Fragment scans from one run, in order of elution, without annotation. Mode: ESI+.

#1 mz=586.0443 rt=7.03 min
mass/charge  I(rel)
401.0177     11
405.0131     30
419.0289     64
422.0158     10
423.0237     44
435.0247     12
437.0400     19
480.9747     10
498.9857     100
516.9966     56

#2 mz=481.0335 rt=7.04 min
mass/charge  I(rel)
383.9563     3
401.9670     6
409.4782     7
415.9459     21
419.9785     12
424.9831     50
442.9318     5
442.9936     100
458.0165     24
466.0099     11

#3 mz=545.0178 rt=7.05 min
mass/charge  I(rel)
401.0149     10
404.0055     12
405.0129     14
410.0235     11
419.0283     100
423.0242     21
437.0397     17
459.0072     10
498.9862     26
516.9977     10

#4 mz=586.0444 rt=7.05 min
mass/charge  I(rel)
401.0176     10
405.0132     32
419.0287     61
422.0159     10
423.0234     42
435.0240     12
437.0394     19
498.9857     100
516.9964     57
522.0020     9

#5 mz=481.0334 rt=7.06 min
mass/charge  I(rel)
383.9593     5
401.9675     6
415.9457     23
419.9766     13
424.9831     54
442.9934     100
458.0168     20
466.0114     13

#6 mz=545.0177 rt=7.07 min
mass/charge  I(rel)
404.0020     12
405.0138     18
410.0208     9
419.0289     100
422.0194     12
423.0222     27
428.0304     8
437.0402     12
498.9872     18
516.9971     21

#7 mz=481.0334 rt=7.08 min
mass/charge  I(rel)
383.9607     4
401.9697     7
409.4799     4
415.9461     30
419.9783     11
424.9832     59
442.9935     100
458.0177     24
466.0094     10

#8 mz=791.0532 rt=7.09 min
mass/charge  I(rel)
82.9178      10
156.1812     7
334.2109     13
334.2465     15
367.0428     100
390.3860     7
462.5268     8
641.1298     9
746.2909     12

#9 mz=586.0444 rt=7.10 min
mass/charge  I(rel)
401.0183     10
405.0129     28
419.0286     64
422.0158     10
423.0236     42
435.0235     12
437.0394     19
480.9745     10
498.9856     100
516.9964     55

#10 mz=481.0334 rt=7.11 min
mass/charge  I(rel)
383.9548     3
401.9673     9
409.4792     3
415.9465     19
419.9750     13
424.9832     50
442.9321     5
442.9937     100
458.0164     22
466.0084     5

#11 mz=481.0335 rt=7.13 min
mass/charge  I(rel)
294.7028     3
383.9590     5
401.9676     8
402.4696     3
415.9464     25
419.9766     12
424.9826     56
442.9933     100
458.0170     22
466.0111     12

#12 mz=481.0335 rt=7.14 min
mass/charge  I(rel)
401.9682     6
415.9481     22
419.9768     11
424.9838     49
442.9317     5
442.9937     100
458.0181     22
466.0097     10

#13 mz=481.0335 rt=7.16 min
mass/charge  I(rel)
401.9670     10
415.9463     30
419.9782     11
424.9828     62
442.9937     100
447.1669     3
458.0190     25
466.0101     12

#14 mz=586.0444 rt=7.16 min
mass/charge  I(rel)
401.0170     10
405.0132     33
419.0285     61
422.0155     10
423.0233     46
435.0233     11
437.0401     19
480.9753     8
498.9857     100
516.9963     53

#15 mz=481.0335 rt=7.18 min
mass/charge  I(rel)
119.9458     3
133.0393     3
401.9654     8
415.9462     26
419.9778     11
424.9826     58
442.9937     100
458.0168     21
461.7773     4
466.0091     10

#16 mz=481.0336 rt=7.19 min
mass/charge  I(rel)
278.7603     3
383.9564     4
401.9662     10
415.9453     21
416.9910     4
419.9788     11
424.9827     43
442.9939     100
458.0164     22
466.0114     8

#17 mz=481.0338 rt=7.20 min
mass/charge  I(rel)
383.9593     7
401.9673     6
409.4783     5
415.9465     24
419.9765     13
424.9832     49
442.9939     100
458.0164     20
466.0081     11

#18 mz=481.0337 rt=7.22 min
mass/charge  I(rel)
305.0540     5
383.9540     7
401.9668     11
409.4812     5
415.9448     26
419.9784     14
424.9838     70
442.9935     100
458.0161     33
466.0097     13

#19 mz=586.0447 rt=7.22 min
mass/charge  I(rel)
401.0181     12
405.0131     36
419.0288     65
422.0141     11
423.0237     48
435.0233     12
437.0399     22
480.9785     7
498.9857     100
516.9965     60

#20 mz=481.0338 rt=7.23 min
mass/charge  I(rel)
148.8938     4
383.9596     4
401.9671     9
415.9454     25
416.9939     4
419.9765     17
424.9830     54
442.9934     100
458.0170     24
466.0099     12

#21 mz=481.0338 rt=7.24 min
mass/charge  I(rel)
368.7689     4
383.9578     9
401.9669     14
409.4807     6
415.9457     28
419.9758     9
424.9828     59
442.9941     100
458.0182     18
466.0111     15

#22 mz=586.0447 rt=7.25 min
mass/charge  I(rel)
401.0178     11
405.0128     30
419.0288     64
422.0153     9
423.0232     46
435.0228     10
437.0399     22
480.9722     9
498.9855     100
516.9963     57

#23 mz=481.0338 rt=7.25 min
mass/charge  I(rel)
415.1953     4
415.9454     22
419.9795     7
424.9827     46
442.9935     100
458.0164     20
466.0088     9

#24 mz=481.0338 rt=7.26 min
mass/charge  I(rel)
271.7856     3
401.9677     10
411.7578     4
415.9456     25
416.9831     4
419.9766     8
424.9828     42
442.9939     100
458.0194     17
466.0092     10

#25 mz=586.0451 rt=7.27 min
mass/charge  I(rel)
401.0186     10
405.0129     36
419.0287     70
423.0234     50
435.0241     12
437.0401     23
480.9763     9
498.9857     100
516.9964     57
522.0025     9

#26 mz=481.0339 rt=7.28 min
mass/charge  I(rel)
383.9591     5
384.9699     4
409.4795     6
415.9460     25
419.9789     8
424.9820     51
442.9937     100
443.0526     7
458.0172     25
466.0105     11

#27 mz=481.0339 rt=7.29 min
mass/charge  I(rel)
100.9643     4
383.9578     5
401.9662     6
415.9471     24
419.9766     10
424.9828     64
442.9941     100
458.0180     16
466.0097     11
470.0204     4

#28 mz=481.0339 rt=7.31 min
mass/charge  I(rel)
281.8036     4
383.9581     6
401.9689     6
415.9451     27
419.9771     14
424.9826     53
439.3093     5
442.9937     100
458.0203     23
466.0102     12

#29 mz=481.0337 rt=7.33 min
mass/charge  I(rel)
339.3391     4
401.9653     10
404.0530     11
409.4791     5
415.9457     32
419.9770     14
424.9843     66
442.9938     100
458.0181     23
466.0097     7

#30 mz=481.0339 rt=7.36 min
mass/charge  I(rel)
401.9673     6
404.0510     20
415.9473     13
419.9791     6
424.9828     50
442.9937     100
458.0168     37
466.0095     9

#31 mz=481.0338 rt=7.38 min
mass/charge  I(rel)
88.8991      3
98.0059      4
100.0975     4
404.0580     9
415.9451     8
419.9755     6
424.9839     46
442.9936     100
458.0194     31
466.0103     10

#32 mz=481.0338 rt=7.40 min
mass/charge  I(rel)
385.3629     7
404.0547     8
415.9470     19
419.9763     9
424.9837     52
442.9945     100
458.0164     20
466.0105     21

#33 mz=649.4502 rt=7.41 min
mass/charge  I(rel)
59.0501      5
177.0885     98
193.1199     43
207.0990     45
223.1304     100
253.1409     70
269.1717     6
299.1829     11
334.1715     6
369.2216     5

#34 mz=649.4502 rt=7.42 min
mass/charge  I(rel)
131.1063     3
177.0885     94
193.1199     35
207.0991     46
223.1303     100
253.1407     64
269.1718     9
283.1513     4
299.1834     10
369.2235     5

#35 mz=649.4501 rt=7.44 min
mass/charge  I(rel)
131.1069     5
177.0885     91
193.1198     37
207.0991     48
223.1303     100
253.1408     65
269.1727     11
283.1515     5
299.1831     9
369.2248     4

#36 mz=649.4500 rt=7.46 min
mass/charge  I(rel)
131.1070     5
177.0884     88
193.1198     34
207.0990     49
223.1302     100
253.1407     62
269.1723     8
283.1514     5
299.1826     8
369.2245     5

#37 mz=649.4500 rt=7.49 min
mass/charge  I(rel)
131.1068     4
177.0884     92
193.1199     35
207.0990     49
223.1303     100
253.1408     65
269.1721     9
283.1515     4
299.1826     8
369.2243     5

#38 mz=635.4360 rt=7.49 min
mass/charge  I(rel)
163.0730     20
177.0884     100
179.1042     29
193.1199     29
207.0993     33
209.1153     13
223.1303     80
239.1258     16
253.1406     36
575.3942     7

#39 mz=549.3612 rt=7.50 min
mass/charge  I(rel)
163.0726     36
177.0884     100
207.0991     99
209.1147     12
223.1304     54
239.1255     22
253.1409     81
269.1361     15
283.1519     12
315.1781     12

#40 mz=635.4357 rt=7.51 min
mass/charge  I(rel)
163.0729     20
177.0885     100
179.1041     31
193.1196     32
207.0992     43
209.1150     10
223.1304     79
239.1254     18
253.1406     36
575.3904     10

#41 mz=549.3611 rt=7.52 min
mass/charge  I(rel)
163.0727     32
177.0884     91
179.1041     11
207.0990     100
223.1303     48
239.1249     24
253.1407     76
269.1360     15
283.1520     11
315.1782     13

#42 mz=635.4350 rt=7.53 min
mass/charge  I(rel)
163.0726     20
177.0884     100
179.1042     26
193.1198     37
207.0992     48
223.1304     86
239.1247     13
253.1408     36
515.3710     8
575.3909     19

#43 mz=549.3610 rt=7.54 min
mass/charge  I(rel)
163.0728     40
177.0885     100
207.0991     93
223.1303     53
239.1254     25
253.1407     68
269.1355     18
283.1520     12
315.1789     12
549.3690     11

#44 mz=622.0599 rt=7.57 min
mass/charge  I(rel)
72.9183      3
475.2113     6
484.9245     5
512.9485     18
535.2749     8
562.2536     100
563.2663     8
594.2792     10

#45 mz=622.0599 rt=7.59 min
mass/charge  I(rel)
512.9480     15
534.2582     4
561.2463     5
562.2533     100
563.2621     6
590.2560     5
594.2807     6

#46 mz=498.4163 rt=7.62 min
mass/charge  I(rel)
153.0034     17
155.0191     19
171.0141     100
194.0303     4
221.1024     7
223.1180     15
239.1131     36
391.3058     20
475.4000     29

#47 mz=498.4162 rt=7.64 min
mass/charge  I(rel)
72.0815      4
153.0035     18
155.0191     18
171.0141     100
194.0300     4
221.1025     7
223.1182     14
239.1130     35
391.3059     20
475.4001     30

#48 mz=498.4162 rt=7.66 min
mass/charge  I(rel)
153.0035     17
155.0192     17
171.0141     100
194.0302     4
221.1026     7
223.1182     14
239.1131     35
391.3059     19
475.4002     31

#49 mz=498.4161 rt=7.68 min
mass/charge  I(rel)
153.0035     18
155.0192     17
171.0141     100
194.0302     5
221.1026     7
223.1182     14
239.1131     36
391.3060     20
475.4002     30

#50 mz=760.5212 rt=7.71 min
mass/charge  I(rel)
415.3573     34
632.8836     29
633.8832     15
650.8926     26
651.8915     13
664.9085     20
665.9090     13
678.9244     100
679.9251     57
760.5222     23

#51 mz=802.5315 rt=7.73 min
mass/charge  I(rel)
88.0765      7
165.0550     14
183.0656     18
184.0742     12
319.3000     10
457.3681     100
457.4315     7
517.3898     67
746.4049     7
802.5312     15

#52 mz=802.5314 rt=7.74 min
mass/charge  I(rel)
69.0455      3
165.0542     15
183.0650     17
184.0736     8
319.2997     13
390.9441     4
457.3680     100
517.3895     60
595.9716     3
802.5242     10

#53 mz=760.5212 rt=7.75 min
mass/charge  I(rel)
415.3568     43
580.5310     18
632.8818     35
633.8833     19
650.8930     35
664.9097     39
665.9080     22
678.9244     100
679.9256     56
760.5209     35

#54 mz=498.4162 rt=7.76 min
mass/charge  I(rel)
153.0035     17
155.0191     20
171.0141     100
194.0301     4
221.1023     7
223.1181     13
239.1130     34
391.3058     19
475.4001     31

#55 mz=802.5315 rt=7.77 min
mass/charge  I(rel)
121.0650     5
165.0549     12
183.0658     15
184.0740     8
319.2997     12
439.3577     6
457.3675     100
517.3893     72
546.5223     4
802.5299     13

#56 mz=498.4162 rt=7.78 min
mass/charge  I(rel)
153.0034     18
155.0191     18
171.0140     100
194.0303     5
221.1027     7
223.1181     14
239.1130     37
391.3059     19
475.4000     34

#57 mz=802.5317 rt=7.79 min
mass/charge  I(rel)
121.0650     6
165.0556     9
171.0145     8
183.0656     13
184.0736     14
319.2996     6
457.3678     100
516.9709     6
517.3893     75
802.5248     13

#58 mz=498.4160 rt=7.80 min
mass/charge  I(rel)
153.0035     17
155.0192     19
171.0141     100
194.0302     5
221.1025     7
223.1181     15
236.1496     7
239.1131     35
391.3058     20
475.4001     32

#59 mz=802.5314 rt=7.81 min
mass/charge  I(rel)
165.0549     13
171.0142     9
183.0651     19
184.0734     10
243.0872     7
319.2989     11
342.2118     6
457.3686     100
517.3898     77
802.5308     18

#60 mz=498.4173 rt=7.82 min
mass/charge  I(rel)
153.0034     18
155.0191     17
171.0141     100
221.1024     7
223.1182     16
236.1494     17
239.1131     36
391.3059     19
475.4000     33
480.3690     7

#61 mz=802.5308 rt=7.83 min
mass/charge  I(rel)
165.0543     16
171.0142     12
183.0653     18
184.0736     19
318.6571     9
319.2994     15
457.3674     100
517.3876     61
522.9562     9
802.5291     15

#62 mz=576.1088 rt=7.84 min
mass/charge  I(rel)
227.2005     30
346.9737     28
424.9514     100
438.9684     45
452.9806     37
456.9804     31
470.9937     69
485.0084     79
499.0237     54
517.0352     32

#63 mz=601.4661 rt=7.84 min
mass/charge  I(rel)
177.0884     100
193.1198     31
207.0991     9
221.1535     10
223.1301     8
295.1878     33
337.2347     44
367.2452     12
455.3342     55
497.3812     8

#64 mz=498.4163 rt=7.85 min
mass/charge  I(rel)
153.0035     19
155.0191     17
171.0140     100
194.0302     5
221.1025     8
223.1181     21
239.1130     49
391.3059     35
457.3902     5
475.4000     79

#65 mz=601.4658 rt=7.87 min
mass/charge  I(rel)
177.0884     100
193.1198     30
207.0990     9
221.1538     7
223.1301     7
295.1878     33
337.2347     46
367.2451     13
455.3343     55
497.3816     8

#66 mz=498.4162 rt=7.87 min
mass/charge  I(rel)
153.0035     18
155.0191     18
171.0140     100
194.0302     5
221.1025     8
223.1181     20
239.1130     52
391.3058     32
457.3892     4
475.4000     77

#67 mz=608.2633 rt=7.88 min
mass/charge  I(rel)
475.2130     22
477.2279     8
502.2361     7
503.2444     33
521.2608     19
535.2343     7
536.2418     16
548.2415     53
549.2498     100
608.2619     91

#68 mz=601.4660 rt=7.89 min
mass/charge  I(rel)
177.0884     100
193.1198     35
207.0990     8
221.1535     5
223.1302     7
295.1878     27
337.2347     33
367.2450     7
455.3342     32
497.3815     4

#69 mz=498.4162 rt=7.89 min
mass/charge  I(rel)
153.0034     20
155.0191     18
171.0140     100
194.0301     5
221.1024     9
223.1181     22
239.1129     52
391.3058     34
457.3891     5
475.3999     81

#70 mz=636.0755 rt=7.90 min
mass/charge  I(rel)
163.0366     11
498.9334     55
512.9497     74
516.3727     17
544.9750     17
554.9991     11
558.9897     17
575.3920     26
576.3956     100
577.0032     14

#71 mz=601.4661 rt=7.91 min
mass/charge  I(rel)
177.0884     100
193.1198     35
207.0990     8
221.1535     9
223.1302     7
295.1879     26
337.2348     33
367.2451     5
455.3342     31
497.3810     4

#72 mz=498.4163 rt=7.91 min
mass/charge  I(rel)
153.0035     17
155.0191     18
171.0141     100
194.0303     5
221.1024     7
223.1182     15
239.1130     36
391.3060     20
475.4001     33

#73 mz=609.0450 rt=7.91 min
mass/charge  I(rel)
512.9490     9
513.9498     84
531.2393     41
531.9595     10
545.9759     21
550.2552     10
559.2343     26
559.9915     23
578.0021     16
591.2605     100

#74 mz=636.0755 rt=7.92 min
mass/charge  I(rel)
163.0368     27
177.0885     12
223.0576     20
456.3547     9
498.9333     60
512.9501     50
516.3719     24
558.9957     11
575.3942     29
576.3953     100

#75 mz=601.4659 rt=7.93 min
mass/charge  I(rel)
177.0885     100
193.1199     34
207.0992     8
221.1537     14
223.1304     7
295.1879     29
337.2349     36
367.2450     8
441.2962     5
455.3344     35

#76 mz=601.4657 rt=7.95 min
mass/charge  I(rel)
165.0910     6
177.0885     100
193.1199     36
207.0991     9
221.1537     17
223.1303     7
295.1879     29
337.2348     35
367.2445     7
455.3344     35

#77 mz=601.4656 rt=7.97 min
mass/charge  I(rel)
177.0884     100
193.1198     31
207.0990     9
221.1536     23
295.1877     36
337.2347     51
367.2450     13
455.3342     63
497.3815     8
521.3589     12

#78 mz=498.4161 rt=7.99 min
mass/charge  I(rel)
153.0034     18
155.0191     18
171.0140     100
194.0301     5
221.1023     7
223.1180     14
239.1129     35
391.3057     20
475.3999     31

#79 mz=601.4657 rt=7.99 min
mass/charge  I(rel)
177.0884     100
193.1198     31
207.0990     9
221.1535     18
295.1876     35
337.2348     44
353.2413     12
367.2451     12
455.3342     58
521.3586     12

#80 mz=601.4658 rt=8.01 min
mass/charge  I(rel)
177.0884     100
193.1198     29
207.0990     9
221.1536     10
295.1876     35
337.2347     47
367.2451     13
455.3342     58
497.3809     8
521.3583     7

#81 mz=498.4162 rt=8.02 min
mass/charge  I(rel)
153.0035     18
155.0191     18
171.0141     100
194.0301     5
221.1026     7
223.1181     14
239.1130     36
391.3059     21
475.4001     32

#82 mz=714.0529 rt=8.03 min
mass/charge  I(rel)
512.9490     3
560.9171     5
572.9149     7
573.4877     60
590.9264     100
604.9423     25
618.9578     36
636.9684     18
650.9838     5

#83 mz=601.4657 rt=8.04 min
mass/charge  I(rel)
177.0884     100
193.1198     34
207.0992     8
221.1537     12
223.1302     6
295.1879     27
337.2348     33
367.2452     7
455.3341     33
497.3803     4

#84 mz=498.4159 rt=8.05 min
mass/charge  I(rel)
153.0035     18
155.0191     19
171.0140     100
194.0302     4
221.1024     6
223.1181     13
239.1130     33
391.3059     19
475.4001     30

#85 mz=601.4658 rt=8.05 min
mass/charge  I(rel)
177.0884     100
193.1199     31
221.1536     28
295.1876     36
337.2348     48
367.2450     13
441.2950     11
455.3344     63
497.3814     9
521.3596     15

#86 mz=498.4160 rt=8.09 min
mass/charge  I(rel)
153.0035     17
155.0191     17
171.0141     100
194.0301     5
221.1025     6
223.1181     14
239.1130     34
391.3060     19
475.4001     31

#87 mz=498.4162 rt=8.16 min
mass/charge  I(rel)
153.0035     18
155.0191     18
171.0140     100
194.0301     4
221.1023     7
223.1182     14
239.1130     34
391.3060     20
475.4000     31

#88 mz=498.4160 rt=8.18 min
mass/charge  I(rel)
153.0034     18
155.0191     18
171.0140     100
194.0301     5
221.1024     7
223.1181     15
239.1130     36
391.3058     20
475.4000     31

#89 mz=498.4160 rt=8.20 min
mass/charge  I(rel)
153.0034     18
155.0191     19
171.0140     100
194.0302     6
221.1023     6
223.1181     14
239.1130     36
391.3059     20
475.4000     33

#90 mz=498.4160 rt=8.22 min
mass/charge  I(rel)
153.0035     18
155.0191     18
171.0140     100
194.0301     5
221.1023     7
223.1181     15
239.1130     36
391.3058     21
475.3999     33

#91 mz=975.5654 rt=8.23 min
mass/charge  I(rel)
347.0955     1
405.1371     1
519.2944     1
535.2902     1
681.3458     13
697.3408     11
813.5114     3
975.5647     100

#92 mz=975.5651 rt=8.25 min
mass/charge  I(rel)
347.0935     1
365.1057     1
405.1367     1
519.2928     1
535.2878     1
681.3456     12
697.3403     11
813.5122     4
975.5645     100

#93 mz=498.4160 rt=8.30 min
mass/charge  I(rel)
153.0035     18
155.0192     18
171.0141     100
194.0303     5
221.1025     7
223.1182     14
239.1131     37
391.3060     20
475.4002     33

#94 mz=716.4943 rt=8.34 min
mass/charge  I(rel)
139.0390     8
157.0497     19
165.0548     14
197.0552     8
319.2996     10
431.3523     100
459.3815     8
473.3629     33
536.5039     35
575.4989     13

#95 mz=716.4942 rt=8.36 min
mass/charge  I(rel)
139.0392     9
157.0497     16
165.0548     6
319.3008     7
431.3522     100
459.3809     6
473.3647     14
536.5022     31
554.5131     7
575.4955     6

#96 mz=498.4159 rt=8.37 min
mass/charge  I(rel)
153.0034     18
155.0191     18
171.0140     100
194.0301     5
221.1024     7
223.1181     15
239.1130     35
391.3059     21
407.3010     3
475.4000     32

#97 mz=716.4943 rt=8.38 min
mass/charge  I(rel)
139.0392     7
157.0498     17
197.0559     5
319.3001     10
413.3466     4
431.3522     100
459.3815     6
473.3627     5
536.5048     33
575.4999     6

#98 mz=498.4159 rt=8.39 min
mass/charge  I(rel)
153.0035     18
155.0191     18
171.0140     100
194.0301     5
221.1024     7
223.1181     14
239.1130     35
391.3058     21
475.3999     32

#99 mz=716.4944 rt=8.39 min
mass/charge  I(rel)
67.0550      4
139.0392     9
157.0497     17
319.2997     9
431.3522     100
459.3793     6
473.3633     4
491.3744     4
536.5032     29
575.4977     6

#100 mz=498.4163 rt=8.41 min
mass/charge  I(rel)
153.0034     18
155.0191     17
171.0140     100
221.1024     7
223.1181     15
239.1130     36
349.6608     6
391.3059     20
475.4000     34
477.7806     8

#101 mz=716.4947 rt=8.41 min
mass/charge  I(rel)
139.0393     9
157.0497     18
319.2999     9
349.1594     7
349.6620     5
431.3524     100
459.3835     5
477.2781     12
491.3723     6
536.5051     21

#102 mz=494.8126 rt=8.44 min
mass/charge  I(rel)
331.1581     28
336.8030     22
349.1688     42
356.1486     100
363.7899     39
381.8003     63
408.7876     23
426.7985     49
471.7962     26
489.8065     56

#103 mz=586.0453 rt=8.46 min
mass/charge  I(rel)
405.0129     18
419.0286     32
423.0235     25
435.0236     9
437.0392     11
480.9740     8
498.9854     100
516.9962     62
522.0018     13
540.0129     8

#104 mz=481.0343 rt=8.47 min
mass/charge  I(rel)
153.0184     3
401.9676     10
411.8520     4
415.9461     29
419.9780     9
424.9828     55
434.8609     4
442.9939     100
458.0178     21
466.0108     15

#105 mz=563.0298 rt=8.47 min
mass/charge  I(rel)
177.0884     71
193.1208     10
207.0990     100
223.1302     49
253.1406     98
283.1519     39
299.1819     10
329.1945     40
334.1275     17
334.1682     13

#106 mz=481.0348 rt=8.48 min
mass/charge  I(rel)
383.9583     4
401.9667     5
415.9465     24
419.9779     11
424.9824     54
442.9937     100
458.0174     21
466.0110     14

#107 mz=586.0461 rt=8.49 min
mass/charge  I(rel)
401.0159     12
405.0129     33
419.0284     66
423.0233     44
435.0237     10
437.0388     24
480.9735     11
498.9856     100
516.9963     59
522.0025     10

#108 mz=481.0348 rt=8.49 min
mass/charge  I(rel)
401.9707     4
415.9459     23
416.9910     4
419.9799     12
424.9824     51
442.9934     100
458.0164     21
466.0097     12

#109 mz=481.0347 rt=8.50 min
mass/charge  I(rel)
401.9680     5
415.9459     22
419.9771     14
424.9831     50
442.9938     100
458.0179     21
466.0085     12

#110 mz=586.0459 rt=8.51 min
mass/charge  I(rel)
401.0193     10
405.0131     30
419.0285     58
422.0180     11
423.0237     47
435.0247     9
437.0379     23
498.9857     100
516.9965     61
522.0033     10

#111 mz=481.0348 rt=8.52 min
mass/charge  I(rel)
383.9574     5
401.9668     5
415.9469     28
416.9856     5
419.9778     11
424.9832     64
442.9937     100
458.0158     27
466.0114     13

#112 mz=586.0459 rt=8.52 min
mass/charge  I(rel)
334.0895     10
405.0137     31
419.0287     68
422.0164     10
423.0239     43
435.0250     11
437.0395     25
498.9855     100
516.9963     60
522.0002     12

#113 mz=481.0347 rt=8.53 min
mass/charge  I(rel)
383.9590     6
401.9660     6
415.9470     26
419.9779     12
424.9825     59
442.9940     100
458.0175     20
466.0105     9

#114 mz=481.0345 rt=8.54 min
mass/charge  I(rel)
401.9671     6
415.9458     28
419.9772     16
424.9828     51
442.9939     100
458.0158     23
466.0114     11

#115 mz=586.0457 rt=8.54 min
mass/charge  I(rel)
401.0184     9
405.0130     33
419.0286     64
422.0166     10
423.0242     40
435.0250     16
437.0404     18
480.9729     10
498.9857     100
516.9958     58

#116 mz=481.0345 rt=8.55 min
mass/charge  I(rel)
82.9346      4
334.1579     11
401.9666     6
415.9470     27
419.9777     10
424.9822     55
442.9939     100
458.0168     25
466.0094     12

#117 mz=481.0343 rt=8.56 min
mass/charge  I(rel)
334.0602     6
334.1009     6
383.9581     7
401.9674     4
415.9460     29
419.9785     14
424.9830     58
442.9937     100
458.0171     24
466.0091     12

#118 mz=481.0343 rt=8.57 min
mass/charge  I(rel)
111.9148     3
334.1481     12
383.9565     4
401.9673     5
415.9464     23
419.9764     12
424.9831     59
442.9937     100
458.0178     26
466.0114     10

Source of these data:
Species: Carpinus betulus
MS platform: Orbitrap Fusion
Study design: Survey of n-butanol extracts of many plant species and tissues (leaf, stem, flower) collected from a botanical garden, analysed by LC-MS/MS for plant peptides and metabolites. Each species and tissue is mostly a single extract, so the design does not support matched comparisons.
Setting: botanical garden, adult live plants
Material: stem
Dataset: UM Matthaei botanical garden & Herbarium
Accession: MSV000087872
